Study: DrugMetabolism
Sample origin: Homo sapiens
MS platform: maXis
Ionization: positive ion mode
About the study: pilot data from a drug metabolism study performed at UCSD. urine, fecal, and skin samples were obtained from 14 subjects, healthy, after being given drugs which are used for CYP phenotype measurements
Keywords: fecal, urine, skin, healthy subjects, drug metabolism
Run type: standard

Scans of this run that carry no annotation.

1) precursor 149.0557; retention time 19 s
149.0566,100
105.0289,18
128.0135,8
138.0033,8
136.9931,6
131.9977,5
130.0010,4

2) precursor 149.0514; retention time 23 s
105.0277,100
84.9545,68
131.9652,36
146.0307,36
98.9960,32
106.0297,30
106.9896,23

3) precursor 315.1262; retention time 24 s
149.0568,100
150.0578,14
105.0274,10
283.9401,7
186.9206,6
312.3819,4
269.9162,4
310.9308,4

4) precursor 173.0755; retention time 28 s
173.0783,100
150.0125,11
84.9542,10
142.9790,7
166.9721,7
85.1214,6
128.0185,6
131.9407,5

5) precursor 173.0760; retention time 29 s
173.0765,100
84.9523,12
150.0123,11
131.9946,8
128.9850,8
105.9284,6
156.9568,6
89.0547,5
108.9479,4
146.9575,4
149.9556,4
168.0166,4
125.9829,3

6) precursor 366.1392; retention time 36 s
366.1355,100
325.8651,27
361.6823,21
339.2321,20
278.9652,19
343.1578,18

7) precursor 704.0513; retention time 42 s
644.0092,100
645.0213,19
602.0339,8
558.2312,6
644.3782,5
646.0076,4
571.9127,4
629.9255,4
603.0330,3
616.4984,3
644.8434,3
579.7518,3
554.7634,3
584.7236,3
440.7885,3
622.0956,3
644.9252,3
516.8732,3
617.9526,3
537.1119,2

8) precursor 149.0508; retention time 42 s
131.9986,100
105.0286,79

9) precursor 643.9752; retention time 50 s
641.0151,100
602.0195,27
535.9818,22
468.8902,21
578.8965,20
587.0050,20
520.7899,19
533.8110,19
149.0134,18
566.9303,18
579.3343,18
582.8062,18
501.1142,17
508.8698,17
618.1703,16
386.4436,15

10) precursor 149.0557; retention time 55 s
149.0579,100
149.0300,17
149.1099,5

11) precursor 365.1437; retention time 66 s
221.0329,100
242.9019,96
362.2496,81
243.0969,78
307.1580,78
347.9011,74
276.8773,63

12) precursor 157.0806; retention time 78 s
157.0809,100
106.9871,15
78.9915,12
102.0879,12
133.9754,10
146.9549,10
146.0256,9
98.9728,8
131.9689,8
97.0605,8
115.9572,8
150.9886,8
129.0142,6
74.9240,5

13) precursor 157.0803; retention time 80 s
157.0805,100
133.9749,19
116.9731,15
125.0004,12
134.9754,10
124.9694,8
146.9592,7
106.9826,6
152.9976,5

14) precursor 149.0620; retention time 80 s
105.0269,100
77.0360,60
122.0150,40
118.9349,35

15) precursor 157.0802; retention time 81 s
157.0820,100
106.9860,16
125.0016,14
133.9634,11
142.9784,10
143.0162,6
153.9512,6
76.9331,6
116.9753,6
138.0443,6
152.9846,5
102.9438,5

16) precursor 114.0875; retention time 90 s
114.0861,100
90.9457,10
108.9508,5

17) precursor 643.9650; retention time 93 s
641.0027,100
520.3713,43
510.7968,35
480.8239,31
283.0176,29
535.9482,29
641.2242,29
247.0767,28
274.9183,27
492.7799,25
434.8833,24
602.0195,24
491.7644,22
523.7965,22
631.4819,20
636.3555,20
554.8892,19

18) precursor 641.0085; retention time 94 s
641.0041,100
602.0126,74
582.0242,31
393.0048,30
603.0309,26
621.6525,26
622.0408,26
357.0112,24
514.9051,23
487.2495,22
381.8086,20
500.9916,20
388.7648,17
511.8930,16
521.9933,15
637.9775,15

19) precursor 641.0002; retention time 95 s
641.0021,100
602.0143,54
448.8712,45
397.8391,33
250.9418,32
429.8522,31
513.2933,31
220.9644,29
377.8710,29
481.6910,29
444.3288,27
202.0399,26
605.0363,25
542.0026,24
556.4163,23
564.6744,23
622.0438,23
623.0461,23
600.7458,22
334.1068,21
521.7936,19
358.9877,18
460.8040,18
602.0608,18

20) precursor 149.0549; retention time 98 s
149.0573,100
132.0015,16
137.0029,11
105.0323,11
137.0218,10
113.0133,9

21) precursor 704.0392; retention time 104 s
644.0095,100
645.0238,18
646.0321,8
560.7512,5
357.9135,5
362.8724,5
86.0928,4
325.9584,4
602.0248,4
387.8416,4
662.0109,4
580.7878,4
654.4250,4
621.7839,3
338.1159,3
698.0043,3
648.1782,3

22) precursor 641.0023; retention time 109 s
602.0255,100
512.3474,75
640.9949,73
491.8284,64
472.4507,62
504.8322,47
532.0308,47
553.9048,47
535.0181,44
347.8643,42
377.8143,42
537.9901,35
553.7772,35
510.4962,33
535.7819,31
565.7766,31
595.8885,29

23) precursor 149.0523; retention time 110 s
105.0263,100
132.0035,65
107.0101,47

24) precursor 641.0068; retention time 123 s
641.0024,100
602.0239,35
582.0203,28
280.9740,26
601.9520,24
337.1048,22
314.3764,19
412.9379,18
552.8853,18
614.8046,18
543.2990,16
597.0153,16
636.3114,16
603.0416,15
615.8923,15
622.7692,15
365.1402,14
604.0328,14

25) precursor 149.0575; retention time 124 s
149.0570,100
131.9908,10

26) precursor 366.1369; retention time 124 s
366.1422,100
303.0038,16
298.9149,14
351.0561,14
305.2595,13
286.9319,11
263.2521,10
207.1026,10
306.9403,10
222.8439,8

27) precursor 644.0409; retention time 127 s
602.0131,100
622.0419,98
419.8321,86
464.8815,71
513.9995,67
641.0065,61
250.1548,59
496.4139,59
508.8753,49
287.9415,47
484.7483,47
494.8614,47
572.4243,45
438.8304,43
484.8477,43
509.0063,43
120.9821,41
545.1282,41
550.8710,41
603.0249,41
610.3268,41
374.1010,39
602.0583,39
513.8005,37
617.9562,37
561.3395,35
418.0792,33

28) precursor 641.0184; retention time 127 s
602.0214,100
504.8422,78
635.9321,61
563.0206,53
365.1292,51
393.9629,51
457.9996,51
413.0933,45
558.7308,45
622.0247,45
273.9238,43
438.9524,43
479.8889,43
149.0517,41
289.0076,41
390.7841,41
501.0158,41
514.7211,41
508.2538,39
553.8325,39
537.1709,35
544.9225,35
511.7509,33
603.0100,33

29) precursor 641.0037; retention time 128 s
602.0212,100
604.0475,72
578.1351,58
330.0025,57
352.9593,55
582.2812,49
641.0038,47
189.0758,45
506.3078,45
483.9031,43
514.8591,43
444.9257,40
492.9345,40
540.9818,40
469.8498,38
373.9611,36
619.9559,36
460.7970,32
369.8907,30
619.0467,30

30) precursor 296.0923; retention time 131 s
296.0943,100
258.9554,11
236.0786,10
254.0441,9
254.9291,8
84.0388,8
213.9925,8
256.0595,8
262.9031,8
158.9603,6
237.0713,5
248.8947,5
253.0190,5

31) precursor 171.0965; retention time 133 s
171.0963,100
148.0156,41
150.0129,21
149.9383,20
130.0039,18
134.9368,17
132.0054,12
88.9459,9
167.9865,9
102.9660,9
84.9539,8
131.9487,7
152.9674,7
86.9884,7
131.9269,7
143.9975,7
90.9086,6
130.9602,6
167.9509,6
127.0311,5
147.9494,5
104.0016,5

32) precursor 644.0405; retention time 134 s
602.0338,100
539.9191,61
352.8485,55
476.9317,50
181.0537,47
562.7657,44
485.9444,40
470.4529,39
603.0370,34
418.9113,32
524.9105,32
305.8926,31
568.9009,26
622.9229,26

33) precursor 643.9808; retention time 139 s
602.0261,100
640.9936,66
504.7200,33
320.9530,28
551.9780,28
308.9255,27
455.9908,25
267.9423,23
558.0233,21
338.1217,20
572.7950,17

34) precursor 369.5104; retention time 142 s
367.1840,100
348.9977,88
297.9819,85
116.9878,82
309.0011,76
328.9196,76
326.9470,74
250.8934,71
284.9315,71
300.9248,71
339.0002,71
312.2568,68
340.0002,68
344.1060,65
367.1516,62
346.8917,59
351.8005,59
352.8706,59
356.9888,59
105.0335,53
348.9664,47

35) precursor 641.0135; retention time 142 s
601.9973,100
534.8205,43
493.8589,42
288.0114,40
427.0574,37
457.9807,37
465.9194,35
516.8780,35
466.5346,34
564.9044,34
312.8376,32
490.3756,32
537.8116,32
579.9805,32
399.0868,31
418.9408,31
428.9900,31
522.0007,31
522.8769,31
539.8776,31
436.8593,29
583.9548,29
345.8923,28
593.1144,28
622.0303,28
480.8593,26
556.8603,26
581.9948,26

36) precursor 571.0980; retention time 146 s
301.0723,100
293.0143,18
302.0737,13
303.0697,6
279.0890,4

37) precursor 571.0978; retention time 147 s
301.0719,100
293.0131,19
302.0750,12
279.0909,5
303.0777,5
294.0156,4
319.0833,3

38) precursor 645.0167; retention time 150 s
645.0136,100
545.9281,38
551.5568,31
428.4696,29
516.7800,29
546.4783,28
603.0211,28
440.4150,26
332.9468,25
550.4338,21
542.4199,21
574.2401,21
497.3163,20
331.0061,18
486.8561,18
516.4733,18
567.0594,18
285.0621,17
365.1417,17
626.2263,17
560.3832,16
611.8704,16
614.0251,14

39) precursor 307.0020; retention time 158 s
307.0015,100
305.1404,8
235.9931,6
227.0120,5
304.9322,5
161.0147,4
184.0759,3
220.0146,3
144.9894,3

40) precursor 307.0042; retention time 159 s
307.0079,100
305.1390,9
234.0040,6
275.0680,6
209.0611,5
285.0661,5

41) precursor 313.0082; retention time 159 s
149.0565,100
149.0380,24
271.9192,8
130.0104,8
231.0157,8
292.0160,7
294.0243,7
83.0192,7
288.9440,7
303.0328,7
255.9427,7
285.0113,7
150.0495,6
211.0845,6
247.0589,6
283.0017,6

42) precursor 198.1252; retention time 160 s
198.1272,100
91.0502,37
176.9704,15
167.0388,15
115.9490,13
128.9485,12
192.9790,11
106.9881,9
182.1159,8
133.9582,6
174.9432,6
126.9629,5
174.9675,5
84.9550,5

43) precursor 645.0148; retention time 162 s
645.0074,100
368.9804,43
536.4021,37
582.0335,28
387.0936,27
577.7743,27
414.7927,26
167.9973,22
583.2943,22
468.7895,21
637.9812,21
230.9426,20
569.3823,20
133.9885,19
392.0811,19
559.0518,19
584.2840,19
602.0108,19
427.9860,18
612.7334,18
529.4894,17
533.7374,17
641.9786,17
475.7495,16
525.2889,16
538.0446,16
550.8049,16
508.7964,15

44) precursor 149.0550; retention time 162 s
149.0572,100
105.0324,18
143.0156,7
107.9354,4
78.9916,4
121.0211,3

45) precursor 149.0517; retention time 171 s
130.9643,100
105.9702,42
131.9257,31

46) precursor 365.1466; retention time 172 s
230.9943,100
250.0916,100
281.8334,100
301.8993,85
243.0995,81
266.9722,81
298.9200,77
336.8781,69

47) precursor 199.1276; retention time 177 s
199.1281,100
157.9974,18
176.0089,9
156.9554,8
174.9830,8
123.0826,7
85.0340,6
181.0102,6
178.1555,6
136.9800,5
177.9754,5

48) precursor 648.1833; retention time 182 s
337.1032,100
333.0623,95
335.0643,39
338.1048,23
334.0613,11
339.1073,6
336.0660,5
355.0459,4
542.7884,3
482.3670,3
209.0070,3
364.9908,3
645.0175,3
577.0051,3
601.5823,3
548.4409,3
604.9236,3
498.9854,3
462.7633,3
569.0039,3
525.0084,2
549.0054,2
160.9877,2
194.0206,2
378.9626,2
529.9142,2
534.9506,2
256.9643,2

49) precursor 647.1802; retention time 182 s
337.1040,100
644.0115,70
333.0604,55
645.0097,18
338.1031,9
334.0622,9
512.9426,6
391.0274,5
510.9212,4
644.1044,4
558.0142,4
514.4034,4
526.4753,4
473.4273,4
575.9930,4
588.0168,4
181.0809,3
335.0554,3
587.8672,3
520.9700,3
558.8773,3
562.9479,3
474.9769,3
584.9966,3
589.0538,3
608.0031,3
321.0106,3
490.4769,3

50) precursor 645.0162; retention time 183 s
645.0096,100
333.0641,73
337.1038,65
536.5142,55
229.1435,43
362.8607,35
334.0652,33
544.8376,33
562.8774,32
412.7729,31
492.6543,31
216.0969,28
642.0100,28
299.2016,27
332.8233,27
330.9958,24
550.8796,24
449.0454,23
516.1996,23
158.9017,22
552.5789,22
316.9054,21
490.2068,21
643.0682,21
295.9994,20
487.0116,19
511.1690,19
527.1666,19

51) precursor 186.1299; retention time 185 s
163.1125,100
181.1270,17
145.1009,15
103.0521,8
144.9921,8
156.0605,8
174.9728,6
98.9489,6
181.9516,6
125.9809,5
128.0990,5
